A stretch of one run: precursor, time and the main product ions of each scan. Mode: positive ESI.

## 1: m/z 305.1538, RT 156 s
[305.1573,1000];
[303.1377,126];
[274.8547,97];
[264.9092,77];
[247.9189,124];
[245.8987,140];
[234.9352,106];
[229.0364,140];
[220.9348,68];
[211.0231,115];
[189.0421,74];
[167.1073,97];
[149.0214,122];
[101.9532,124]

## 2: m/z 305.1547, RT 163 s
[305.1565,1000];
[270.8310,128];
[252.9551,109];
[252.8696,84];
[226.9060,86];
[217.8779,124];
[189.0367,135];
[174.9042,137];
[172.0783,133];
[154.9441,118];
[146.1010,143];
[124.0414,101];
[101.9593,97];
[101.9452,86]

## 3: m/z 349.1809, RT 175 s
[349.1843,1000];
[336.9129,107];
[267.1779,96];
[265.8912,109];
[262.9333,153];
[255.0448,98];
[220.8576,161];
[217.8951,128];
[213.8976,126];
[199.0661,139];
[195.0653,120];
[166.9913,120];
[158.9656,153];
[115.9625,153]

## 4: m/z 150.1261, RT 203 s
[150.1276,212];
[136.1056,213];
[135.1295,78];
[135.1029,1000];
[134.0979,589];
[123.1032,71];
[122.0961,106];
[120.0806,109];
[108.9085,76];
[108.0730,127];
[104.0497,85];
[94.0624,123];
[92.0553,130];
[91.0517,88]

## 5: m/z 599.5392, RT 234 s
[599.5479,1000];
[595.8939,176];
[507.8426,163];
[479.9539,169];
[460.4229,153];
[448.9394,183];
[427.5098,159];
[394.3494,186];
[337.0824,206];
[288.9287,166];
[197.0922,166];
[140.1395,143];
[139.0698,140];
[107.9721,166]

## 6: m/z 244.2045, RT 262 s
[198.9149,450];
[193.1497,364];
[186.1229,519];
[173.1236,845];
[172.1138,1000];
[166.9248,395];
[160.1129,372];
[145.0901,512];
[141.0480,542];
[132.9240,450];
[127.0542,597];
[107.0824,372];
[101.9473,465];
[98.9731,395]

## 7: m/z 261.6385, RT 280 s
[244.1314,1000];
[222.1401,602];
[204.1212,753];
[202.9231,634];
[185.1381,624];
[178.0952,903];
[177.0980,624];
[176.0797,936];
[161.1359,613];
[156.9944,731];
[145.0969,677];
[144.9675,785];
[139.0481,753];
[105.0713,796]

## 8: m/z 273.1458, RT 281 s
[254.2001,475];
[253.1374,779];
[244.1314,779];
[235.1224,1000];
[231.1438,507];
[222.1353,757];
[216.0972,688];
[213.1309,859];
[204.1260,522];
[199.0829,460];
[194.0843,453];
[113.9832,616];
[105.0708,583];
[99.9852,518]

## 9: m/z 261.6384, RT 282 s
[243.0915,702];
[222.1403,985];
[216.0864,1000];
[209.0472,896];
[201.0872,1000];
[199.1448,806];
[197.0803,657];
[173.0088,821];
[157.0219,716];
[143.9987,866];
[123.9371,806];
[113.9843,836];
[109.0997,761];
[101.9511,642]

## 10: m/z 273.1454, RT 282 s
[253.1332,302];
[244.1308,1000];
[235.1251,591];
[223.1070,311];
[222.1403,484];
[216.0922,355];
[204.1146,369];
[201.1637,311];
[191.0337,316];
[182.0801,302];
[179.0741,307];
[155.0852,311];
[113.9864,467];
[107.0843,476]

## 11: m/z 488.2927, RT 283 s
[488.2999,1000];
[486.2606,47];
[473.2963,43];
[472.3096,83];
[470.2799,54];
[444.7817,43];
[413.2668,157];
[378.8105,48];
[335.8513,42];
[335.1769,53];
[318.0895,65];
[301.1969,49];
[274.9208,45];
[249.0735,55]

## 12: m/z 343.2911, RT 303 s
[254.9382,95];
[241.2355,301];
[240.2345,1000];
[230.9418,100];
[214.0327,94];
[189.0428,80];
[184.9605,78];
[183.1722,258];
[168.9355,84];
[151.9763,83];
[123.1149,77];
[123.0839,86];
[109.1026,91];
[103.0154,80]

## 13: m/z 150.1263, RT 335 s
[150.1281,211];
[136.1080,144];
[135.1031,1000];
[134.0968,611];
[122.0833,33];
[120.0805,306];
[119.0718,76];
[116.9293,38];
[108.0772,45];
[107.0698,45];
[106.0697,35];
[94.0646,58];
[93.0685,34];
[91.0539,42]

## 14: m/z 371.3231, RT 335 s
[365.1732,84];
[324.2424,88];
[270.2650,75];
[269.2657,144];
[268.2636,1000];
[221.0654,86];
[220.9086,69];
[215.0730,101];
[211.2057,82];
[193.1942,90];
[188.9165,73];
[178.0294,80];
[173.0773,60];
[142.9954,112]

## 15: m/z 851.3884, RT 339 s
[720.7996,22];
[608.9879,37];
[564.8120,26];
[559.8047,20];
[545.8370,28];
[483.8758,25];
[479.2072,24];
[440.4102,20];
[439.1997,104];
[438.1965,255];
[437.1923,1000];
[429.8778,23];
[272.9442,26];
[243.9426,28]

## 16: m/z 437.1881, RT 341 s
[437.1934,1000];
[393.1287,54];
[353.9651,53];
[348.8687,39];
[304.1114,50];
[303.1194,143];
[295.8810,46];
[261.1107,41];
[259.0919,38];
[240.9063,41];
[188.9220,45];
[180.9249,45];
[157.0572,44];
[103.0354,43]

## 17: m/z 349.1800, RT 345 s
[349.1846,1000];
[347.2171,179];
[320.0520,136];
[278.1843,152];
[263.1179,93];
[258.9442,119];
[257.9716,86];
[254.9151,116];
[236.9040,53];
[215.1749,202];
[193.0834,116];
[175.0491,146];
[135.0735,146];
[129.9850,136]

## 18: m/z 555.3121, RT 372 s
[307.1787,99];
[292.1602,93];
[291.1877,94];
[291.1541,97];
[290.1545,91];
[289.1522,1000];
[283.0810,108];
[235.0903,94];
[234.0965,81];
[233.0901,272];
[222.1785,84];
[210.9620,74];
[177.0237,87];
[158.9655,78]

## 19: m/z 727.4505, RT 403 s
[727.4588,1000];
[641.7736,262];
[535.3971,258];
[487.0677,223];
[454.1606,215];
[429.2876,258];
[415.0453,202];
[406.8594,189];
[388.8970,197];
[357.1953,180];
[335.1108,292];
[294.9464,227];
[258.1597,236];
[226.9488,223]

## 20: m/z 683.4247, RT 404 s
[557.8555,768];
[553.8343,579];
[455.8367,526];
[421.2304,590];
[409.1702,579];
[371.1823,547];
[353.2898,800];
[344.9527,505];
[340.1421,579];
[335.8794,579];
[288.9237,590];
[265.1968,705];
[200.9544,916];
[158.9596,1000]

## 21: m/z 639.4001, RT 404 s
[639.3975,1000];
[566.7467,152];
[505.9264,149];
[459.8823,136];
[457.8402,161];
[431.2105,136];
[371.1823,142];
[360.1119,180];
[356.9051,207];
[343.9037,136];
[301.0647,133];
[279.9153,149];
[179.1217,204];
[115.0683,211]

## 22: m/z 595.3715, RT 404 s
[595.3769,1000];
[577.1321,175];
[550.7801,183];
[509.2624,198];
[417.0825,175];
[392.8772,202];
[366.8964,194];
[352.1423,205];
[337.2449,213];
[337.1718,179];
[288.9305,187];
[226.9532,194];
[171.1001,175];
[150.0626,190]

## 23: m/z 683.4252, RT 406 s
[683.4278,1000];
[680.6989,105];
[664.7178,125];
[546.3566,116];
[530.8378,130];
[464.2032,94];
[424.2423,97];
[421.2347,130];
[375.1924,111];
[371.1709,119];
[370.2589,172];
[324.8971,105];
[226.9473,150];
[175.9634,194]

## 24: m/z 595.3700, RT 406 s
[595.3788,1000];
[517.3563,93];
[377.2499,92];
[377.1996,83];
[335.1140,83];
[319.2254,87];
[315.1398,102];
[288.9170,110];
[283.1177,88];
[236.9155,93];
[200.9432,104];
[198.0758,105];
[123.1162,81];
[90.9766,100]

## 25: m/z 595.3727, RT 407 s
[549.4006,945];
[541.1609,727];
[526.7164,764];
[507.9494,782];
[475.1343,818];
[394.0919,891];
[389.1256,782];
[365.1578,963];
[329.2030,818];
[304.9147,836];
[270.9852,945];
[262.9178,1000];
[175.9535,709];
[158.9647,891]

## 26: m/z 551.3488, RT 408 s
[551.3550,1000];
[403.0756,72];
[387.2435,74];
[386.8797,62];
[385.1510,99];
[357.8660,62];
[330.8589,61];
[307.1813,66];
[305.2102,64];
[270.3128,64];
[224.0998,77];
[211.0407,61];
[158.1065,73];
[155.0979,103]

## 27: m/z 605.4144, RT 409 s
[605.4226,1000];
[567.3510,108];
[515.3639,133];
[395.2742,116];
[337.1989,138];
[334.2349,325];
[333.2362,180];
[332.2433,153];
[330.9080,106];
[324.9163,116];
[279.1512,126];
[270.3187,163];
[243.9368,135];
[200.9552,207]

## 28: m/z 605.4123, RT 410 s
[605.4188,1000];
[466.0975,101];
[454.8699,90];
[422.8715,117];
[419.2328,90];
[393.2979,117];
[335.2477,111];
[334.2267,154];
[303.0130,113];
[288.9213,94];
[286.9019,92];
[226.9450,127];
[184.0731,129];
[107.9657,134]

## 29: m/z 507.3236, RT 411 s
[507.3285,1000];
[497.9696,49];
[426.2098,61];
[421.2275,50];
[381.1813,47];
[332.2397,65];
[314.8962,56];
[309.2044,45];
[292.8863,53];
[249.1429,86];
[232.9326,68];
[220.9381,53];
[155.0707,45];
[113.0558,62]

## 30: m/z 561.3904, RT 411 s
[559.3491,375];
[553.7853,491];
[516.1957,482];
[505.3513,402];
[356.8315,455];
[303.8905,571];
[292.9068,348];
[281.1633,366];
[269.8725,651];
[227.9537,446];
[220.9273,1000];
[189.0095,553];
[158.9686,428];
[135.0019,438]

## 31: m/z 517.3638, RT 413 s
[517.3694,1000];
[515.3519,97];
[515.3212,69];
[459.8238,73];
[459.2990,69];
[429.1643,74];
[385.2130,68];
[295.9182,84];
[243.9333,74];
[235.0572,97];
[214.9149,78];
[209.0847,76];
[158.9608,179];
[141.8337,69]

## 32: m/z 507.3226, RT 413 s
[507.3256,1000];
[487.3230,118];
[404.3267,111];
[358.7923,113];
[355.0811,111];
[336.0080,118];
[325.1276,130];
[272.9344,123];
[249.1174,134];
[244.9103,118];
[236.9406,123];
[220.9350,123];
[175.9506,162];
[107.9656,139]

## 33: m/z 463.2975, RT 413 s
[463.2999,1000];
[419.0655,101];
[393.2069,99];
[381.8571,107];
[347.2493,133];
[345.2606,126];
[339.0978,95];
[288.9109,95];
[246.9140,93];
[243.0358,95];
[218.1128,149];
[217.9395,93];
[215.0900,103];
[139.0107,99]

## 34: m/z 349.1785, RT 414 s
[347.1601,338];
[346.1707,635];
[301.1379,824];
[258.2046,1000];
[253.0783,716];
[237.0263,581];
[236.9037,446];
[177.0452,487];
[149.0286,838];
[131.0899,297]

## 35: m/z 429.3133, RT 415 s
[429.3169,1000];
[427.3304,56];
[387.1566,54];
[386.2329,49];
[313.2872,47];
[311.2953,78];
[301.2219,55];
[261.1262,108];
[215.1921,79];
[212.0998,68];
[169.0087,54];
[158.9631,56];
[135.1220,55];
[106.9525,47]

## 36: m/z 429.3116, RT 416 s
[427.2089,478];
[312.3099,722];
[311.2987,844];
[301.0660,533];
[283.1892,556];
[238.8872,767];
[228.9133,711];
[222.9424,489];
[213.1625,511];
[189.1600,722];
[162.9174,489];
[161.0949,578];
[158.9616,1000];
[140.1419,622]

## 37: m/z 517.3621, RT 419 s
[517.3694,1000];
[472.8592,67];
[455.2436,58];
[328.9356,63];
[324.9017,63];
[291.1889,63];
[262.9241,58];
[261.1104,111];
[246.9517,66];
[226.9436,121];
[175.9745,68];
[107.9677,67];
[104.9899,60];
[90.9797,66]

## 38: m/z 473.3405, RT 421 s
[473.3430,1000];
[471.2403,70];
[439.9038,61];
[364.8560,52];
[352.0975,79];
[298.2466,52];
[292.8937,63];
[250.9293,66];
[235.1389,75];
[215.1216,72];
[200.9600,72];
[155.1071,54];
[137.0625,75];
[109.0974,50]

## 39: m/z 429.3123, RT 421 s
[429.3124,1000];
[387.2888,94];
[385.1806,124];
[372.2874,99];
[367.1366,120];
[361.2080,92];
[336.8795,106];
[314.8984,127];
[311.2783,88];
[294.8878,65];
[226.9540,88];
[210.9011,88];
[158.9619,104];
[133.1186,138]

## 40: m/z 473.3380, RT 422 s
[473.3408,1000];
[471.2926,142];
[427.4090,122];
[410.4680,116];
[407.2365,157];
[405.2228,136];
[389.1754,157];
[387.2187,101];
[373.2561,116];
[370.8990,110];
[364.2407,101];
[336.9091,119];
[312.8712,107];
[268.9308,148]

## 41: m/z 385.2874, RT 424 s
[385.2890,1000];
[325.3211,141];
[324.3166,124];
[287.1273,141];
[286.3051,135];
[282.9106,115];
[281.9707,87];
[251.2010,107];
[237.0660,132];
[228.8404,104];
[195.9559,107];
[186.9570,188];
[123.0745,135]

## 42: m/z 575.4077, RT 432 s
[575.4144,1000];
[573.3638,58];
[381.2280,58];
[379.9157,58];
[378.2689,51];
[372.1893,70];
[350.2455,48];
[334.1361,65];
[304.9033,65];
[249.1587,57];
[236.9187,67];
[210.0820,48];
[173.0735,65];
[158.9661,50]

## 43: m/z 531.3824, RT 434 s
[531.3875,1000];
[452.8595,54];
[354.8521,51];
[326.9312,46];
[307.1527,40];
[303.1858,38];
[289.9230,40];
[285.0873,48];
[280.1623,61];
[265.1000,47];
[259.1647,41];
[243.9300,57];
[194.9375,55];
[174.9592,56]

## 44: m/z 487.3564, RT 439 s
[487.3550,1000];
[485.3151,166];
[422.8065,141];
[366.8714,123];
[366.1627,144];
[359.4077,98];
[357.1550,160];
[321.8814,156];
[319.6786,172];
[313.2985,172];
[266.1387,123];
[200.9525,187];
[195.9314,150];
[191.9293,101]

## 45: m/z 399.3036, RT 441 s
[397.2992,723];
[317.1429,385];
[297.0496,800];
[288.1288,492];
[287.1248,984];
[232.9265,508];
[223.0316,569];
[217.1033,1000];
[215.1459,538];
[189.0150,554];
[155.1029,323];
[129.9874,707];
[109.1025,739]

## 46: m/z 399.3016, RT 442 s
[399.3059,1000];
[383.1570,99];
[287.1253,105];
[283.2623,97];
[282.2784,87];
[267.0448,101];
[239.0867,119];
[217.1040,105];
[205.9082,133];
[193.0803,91];
[189.0146,192];
[171.0120,99];
[149.1355,181];
[124.1123,101]

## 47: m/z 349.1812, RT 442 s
[349.1820,1000];
[273.0592,144];
[255.0515,141];
[241.1468,151];
[206.7916,205]

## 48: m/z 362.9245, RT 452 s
[361.2408,355];
[347.1520,112];
[316.8899,119];
[255.2448,117];
[252.0452,400];
[251.0466,1000];
[234.0376,101];
[226.9518,117];
[210.9503,101];
[206.9228,128];
[177.0925,112];
[158.9631,422];
[129.9914,106];
[107.9674,155]

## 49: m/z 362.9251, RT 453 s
[361.2479,126];
[361.2012,116];
[317.1881,96];
[302.2129,112];
[279.0508,106];
[266.1413,150];
[252.0483,206];
[251.0457,1000];
[226.9526,118];
[214.9206,118];
[158.9605,116];
[121.0625,110];
[114.9190,110];
[107.9655,106]

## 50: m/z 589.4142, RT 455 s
[524.3958,524];
[521.1104,418];
[451.1018,492];
[384.2466,566];
[369.9245,426];
[333.2758,1000];
[320.2882,524];
[296.9029,475];
[291.1560,434];
[262.9348,484];
[250.1845,426];
[163.0804,410];
[158.9715,402];
[135.0092,434]

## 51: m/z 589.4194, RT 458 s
[589.4261,1000];
[456.8527,127];
[441.2447,143];
[430.8799,181];
[399.1994,151];
[398.8893,157];
[393.7782,132];
[391.2980,127];
[343.9258,159];
[336.0946,132];
[335.2960,149];
[329.1149,178];
[280.9017,122];
[266.1050,154]

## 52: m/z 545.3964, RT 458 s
[545.4021,1000];
[534.4386,72];
[513.7364,80];
[452.5028,67];
[414.8378,85];
[371.1592,83];
[363.2306,73];
[340.8986,72];
[326.8946,72];
[324.8859,70];
[298.8827,70];
[289.1605,78];
[201.0870,65];
[163.0741,73]

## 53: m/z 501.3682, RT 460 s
[501.3757,1000];
[484.3182,64];
[416.2103,63];
[390.1819,66];
[378.3224,71];
[368.8519,62];
[316.9014,73];
[304.9074,67];
[226.9487,126];
[223.0520,67];
[160.9644,91];
[158.9612,85];
[137.0583,87];
[129.9872,78]

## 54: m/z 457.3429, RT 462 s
[457.3480,1000];
[437.2090,82];
[415.2572,79];
[373.1304,86];
[369.2538,64];
[369.2003,93];
[351.1697,70];
[347.2646,64];
[261.1299,96];
[252.8856,84];
[236.9317,57];
[232.9173,111];
[158.9610,88];
[142.0568,116]

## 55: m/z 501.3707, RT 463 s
[501.3701,1000];
[499.7789,109];
[499.2763,159];
[442.8369,142];
[420.2119,159];
[365.2759,162];
[301.2215,117];
[262.9277,104];
[254.1533,114];
[235.1309,119];
[181.0401,109];
[173.0825,112];
[158.9631,269];
[132.1108,154]

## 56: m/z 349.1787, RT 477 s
[349.1835,1000];
[347.2415,136];
[313.2870,110];
[297.9035,100];
[230.0583,203];
[217.1555,106];
[129.9870,156]

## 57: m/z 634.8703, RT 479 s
[493.2112,159];
[469.3004,174];
[453.2844,159];
[371.1686,185];
[368.8946,174];
[362.9290,217];
[361.1832,145];
[357.2302,188];
[339.1351,145];
[330.9098,170];
[327.9297,181];
[315.1895,145];
[288.9216,181];
[226.9496,1000]

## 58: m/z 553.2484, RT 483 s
[553.2530,1000];
[551.3473,154];
[546.4142,83];
[427.1180,127];
[420.2073,89];
[419.1940,197];
[418.0966,123];
[352.2145,102];
[288.9213,91];
[262.9290,104];
[221.1273,121];
[220.9349,77];
[200.9600,164];
[158.9609,100]

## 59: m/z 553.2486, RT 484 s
[553.2548,1000];
[551.4271,101];
[551.3243,68];
[471.1942,64];
[420.1790,113];
[411.2518,65];
[351.9085,74];
[310.1320,67];
[302.9059,80];
[288.9147,88];
[262.9131,62];
[226.9523,103];
[223.9568,65];
[220.9351,147]

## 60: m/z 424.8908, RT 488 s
[385.2363,359];
[385.1759,343];
[379.2557,367];
[367.3473,420];
[367.1795,496];
[363.1823,412];
[321.0529,359];
[315.1161,1000];
[305.7454,336];
[288.9284,718];
[231.1314,412];
[223.0846,351];
[220.9358,664];
[152.9537,450]

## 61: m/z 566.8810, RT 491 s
[479.3073,208];
[441.9192,204];
[320.2724,260];
[314.2743,194];
[309.1268,187];
[304.9212,163];
[294.9432,177];
[283.2724,170];
[262.9207,159];
[226.9510,1000];
[217.0823,214];
[197.0804,166];
[158.9641,599];
[140.9628,177]

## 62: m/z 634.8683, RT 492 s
[594.8770,154];
[582.2559,142];
[415.8367,148];
[377.2352,151];
[342.9014,179];
[298.9248,151];
[294.9363,148];
[288.9354,185];
[250.8700,222];
[237.2347,145];
[226.9498,1000];
[221.1744,145];
[217.9482,176];
[158.9634,241]

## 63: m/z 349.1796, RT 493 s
[347.2573,871];
[347.2239,1000];
[291.1145,645];
[242.0382,855];
[119.0848,758]

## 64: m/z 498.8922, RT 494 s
[496.3159,188];
[366.9030,167];
[304.9157,142];
[262.9252,161];
[261.0311,164];
[231.2596,151];
[228.9531,151];
[227.9448,167];
[227.0179,148];
[226.9522,1000];
[191.0980,139];
[184.0658,118];
[158.9641,343];
[90.9725,203]

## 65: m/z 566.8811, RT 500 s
[410.2640,203];
[359.2155,155];
[339.2562,152];
[294.9306,174];
[293.1386,171];
[292.9989,190];
[288.9218,161];
[267.1300,168];
[236.2003,181];
[226.9526,1000];
[224.9649,200];
[220.9353,161];
[209.0622,145];
[158.9613,377]

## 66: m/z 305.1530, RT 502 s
[305.1516,1000];
[303.1751,192];
[303.1336,251];
[303.0989,114];
[212.8683,155];
[192.1051,283];
[168.9438,288];
[134.0711,132]

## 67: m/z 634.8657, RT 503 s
[579.4155,221];
[572.4280,177];
[491.8491,143];
[394.8892,150];
[362.9107,139];
[353.2602,177];
[319.1190,153];
[294.9530,190];
[294.8607,163];
[278.9076,211];
[228.9637,187];
[227.9598,150];
[226.9508,1000];
[159.9658,208]

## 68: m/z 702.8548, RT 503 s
[632.1743,100];
[527.3179,98];
[501.1840,111];
[416.8919,105];
[414.8586,89];
[362.9163,89];
[331.9122,91];
[310.9275,87];
[310.2401,89];
[295.9348,131];
[277.2647,115];
[226.9517,1000];
[173.0756,168];
[158.9605,87]

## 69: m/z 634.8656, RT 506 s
[632.8803,135];
[631.4592,138];
[429.0682,120];
[379.1653,128];
[371.2164,150];
[365.1407,180];
[363.9163,133];
[327.2144,140];
[321.2049,120];
[301.1538,120];
[294.9445,125];
[288.9331,133];
[271.2291,153];
[226.9523,1000]

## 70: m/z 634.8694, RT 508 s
[579.2791,151];
[465.9566,121];
[431.1632,127];
[365.0936,119];
[294.9248,111];
[290.2562,132];
[282.8914,111];
[277.1731,119];
[277.1334,226];
[227.9572,113];
[226.9500,1000];
[174.9545,129];
[167.0485,140];
[158.9646,146]

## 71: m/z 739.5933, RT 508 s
[648.5446,41];
[466.8678,56];
[430.9121,45];
[383.3038,43];
[383.2693,42];
[382.3012,262];
[381.3486,133];
[381.2971,1000];
[330.9172,47];
[328.9470,50];
[291.2302,42];
[265.9571,45];
[262.9214,42];
[243.9408,53]

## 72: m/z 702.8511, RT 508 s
[492.9022,160];
[430.9053,177];
[424.8964,180];
[362.9236,503];
[347.2835,157];
[345.2725,186];
[313.0662,157];
[297.1184,180];
[294.9337,340];
[292.9104,150];
[226.9531,1000];
[185.1226,180];
[174.9361,154];
[158.9622,239]

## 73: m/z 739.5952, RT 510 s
[514.8931,87];
[385.2518,97];
[384.3226,87];
[383.3033,164];
[382.2959,213];
[382.1992,95];
[381.2956,1000];
[379.3215,84];
[330.9162,151];
[279.1539,72];
[262.9238,76];
[243.9425,73];
[226.9496,165];
[158.9707,76]

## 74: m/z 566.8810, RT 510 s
[565.3305,171];
[533.3454,151];
[511.3001,113];
[497.0051,178];
[450.8459,168];
[310.9700,110];
[280.9090,140];
[247.9281,202];
[227.0226,158];
[226.9520,1000];
[222.1017,147];
[193.0858,158];
[158.9589,140];
[151.1131,110]

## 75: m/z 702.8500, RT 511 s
[699.9877,156];
[498.8992,287];
[492.8807,156];
[472.8952,128];
[430.9110,229];
[427.1521,153];
[419.1974,135];
[363.9427,144];
[362.9238,260];
[362.8652,144];
[340.1590,168];
[294.9442,162];
[252.1272,131];
[226.9523,1000]

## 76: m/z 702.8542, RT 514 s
[699.9492,151];
[635.1922,140];
[628.8579,159];
[569.2439,143];
[556.8851,135];
[553.8178,126];
[434.3299,148];
[374.9008,129];
[362.9385,239];
[349.1623,124];
[294.9445,121];
[226.9511,1000];
[166.0594,126];
[107.9719,151]

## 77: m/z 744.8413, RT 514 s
[708.7966,185];
[404.9172,281];
[386.2368,257];
[385.2302,1000];
[385.1705,202];
[381.2946,219];
[336.9252,603];
[294.9358,171];
[270.9983,202];
[268.9356,171];
[264.9095,182];
[235.9065,171];
[200.9523,449];
[158.9690,199]

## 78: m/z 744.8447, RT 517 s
[540.8926,406];
[537.9152,185];
[495.8571,168];
[472.9014,370];
[404.9107,314];
[386.2841,196];
[386.2386,336];
[385.2322,1000];
[381.2963,171];
[366.8976,148];
[362.9209,162];
[336.9275,289];
[288.1977,193];
[226.9537,160]

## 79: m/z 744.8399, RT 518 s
[650.8474,59];
[410.4775,80];
[404.9108,78];
[387.2280,59];
[386.2375,224];
[385.2357,1000];
[338.9299,74];
[337.9304,66];
[336.9281,265];
[294.9370,62];
[226.9463,64];
[200.9503,145];
[107.9658,101];
[93.0877,80]

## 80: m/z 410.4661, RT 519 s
[410.4682,1000];
[408.8787,31];
[307.2446,37];
[271.3133,54];
[270.3133,40];
[252.9113,37];
[242.2800,30];
[216.9569,35];
[214.2502,42];
[198.2113,44];
[186.2198,141];
[184.8844,45];
[137.0586,65];
[115.0133,44]

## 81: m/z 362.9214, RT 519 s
[361.3160,147];
[361.2437,147];
[361.1911,133];
[361.1533,92];
[344.1825,94];
[317.1964,106];
[311.1220,142];
[302.1447,118];
[263.1926,152];
[255.1190,123];
[242.0477,92];
[226.9517,227];
[158.9630,1000];
[149.0228,393]

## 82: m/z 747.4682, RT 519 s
[406.9051,79];
[404.9184,154];
[403.2433,79];
[388.2433,78];
[387.2465,118];
[386.2353,262];
[385.2892,93];
[385.2334,1000];
[352.8916,92];
[336.9301,280];
[287.1452,80];
[226.9501,154];
[216.9247,79];
[106.9488,83]

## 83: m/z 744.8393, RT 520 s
[541.8935,44];
[472.9020,93];
[453.8994,43];
[430.9154,52];
[405.9167,50];
[404.2437,47];
[386.2350,158];
[385.2337,1000];
[381.2980,44];
[336.9221,70];
[285.7406,41];
[268.9483,101];
[226.9515,64];
[200.9414,46]

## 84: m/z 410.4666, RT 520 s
[410.4701,1000];
[408.3593,36];
[407.7964,24];
[404.6956,36];
[376.3050,40];
[371.1609,30];
[349.1996,26];
[343.2302,36];
[309.3479,43];
[270.3108,33];
[235.1379,45];
[214.2565,31];
[186.2195,32];
[123.0395,54]

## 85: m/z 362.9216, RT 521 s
[361.2426,302];
[361.1904,94];
[360.9412,92];
[311.6625,89];
[295.1216,114];
[295.0121,164];
[275.1885,92];
[250.8643,106];
[226.9519,396];
[167.0355,114];
[159.9689,94];
[158.9628,1000];
[149.0243,280];
[90.9779,128]

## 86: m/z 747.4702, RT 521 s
[600.9028,83];
[526.8445,85];
[477.9086,86];
[405.9057,80];
[404.9256,83];
[387.2240,73];
[386.2381,362];
[385.2330,1000];
[378.9388,77];
[362.9274,126];
[336.9724,79];
[336.9310,147];
[217.1033,88];
[200.9537,236]

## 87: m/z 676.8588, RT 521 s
[642.9277,121];
[642.4139,151];
[496.9975,121];
[461.3153,144];
[410.4731,144];
[406.9505,189];
[404.9179,253];
[374.9164,128];
[337.9303,142];
[336.9225,210];
[288.9081,161];
[267.9698,142];
[200.9510,1000];
[180.0800,128]

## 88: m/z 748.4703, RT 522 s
[745.0639,152];
[570.8937,128];
[463.8845,152];
[404.9149,123];
[393.3071,128];
[386.2368,464];
[385.2318,1000];
[362.9145,136];
[337.9471,168];
[336.9236,347];
[283.1228,139];
[200.9513,139];
[158.9666,123];
[107.9639,128]

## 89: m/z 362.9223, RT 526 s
[361.2401,132];
[361.1644,103];
[347.1659,139];
[319.2127,153];
[316.2859,114];
[226.9526,285];
[209.0823,105];
[195.1244,87];
[159.9664,121];
[158.9651,1000];
[149.0235,340];
[146.9782,128];
[122.9733,98];
[90.9780,96]

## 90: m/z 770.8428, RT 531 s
[612.8665,212];
[600.4109,184];
[586.8918,153];
[472.8993,166];
[432.9382,160];
[430.9167,429];
[409.1928,190];
[399.2774,230];
[362.9255,433];
[294.9365,187];
[226.9535,1000];
[224.0019,190];
[194.9939,166];
[158.9701,160]

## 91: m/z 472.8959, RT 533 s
[471.3268,205];
[430.3311,104];
[362.8481,111];
[337.2343,106];
[336.9327,238];
[272.0699,141];
[268.8949,141];
[231.9608,119];
[200.9512,1000];
[197.9836,109];
[180.0527,136];
[158.9630,131];
[135.0020,144];
[132.8824,280]

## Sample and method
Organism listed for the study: Scleractinia
MS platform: maXis
Preparation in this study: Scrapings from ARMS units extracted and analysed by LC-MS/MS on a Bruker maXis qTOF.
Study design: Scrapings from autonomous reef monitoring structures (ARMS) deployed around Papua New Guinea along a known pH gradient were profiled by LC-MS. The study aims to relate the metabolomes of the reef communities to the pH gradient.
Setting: coral reef with pH gradient, Papua New Guinea
Method: maXis qTOF LC-MS
Material: ARMS unit scrapings
Study: Papua New Guinea pH gradient ARMS
Keywords: marine, coral, ARMS
MassIVE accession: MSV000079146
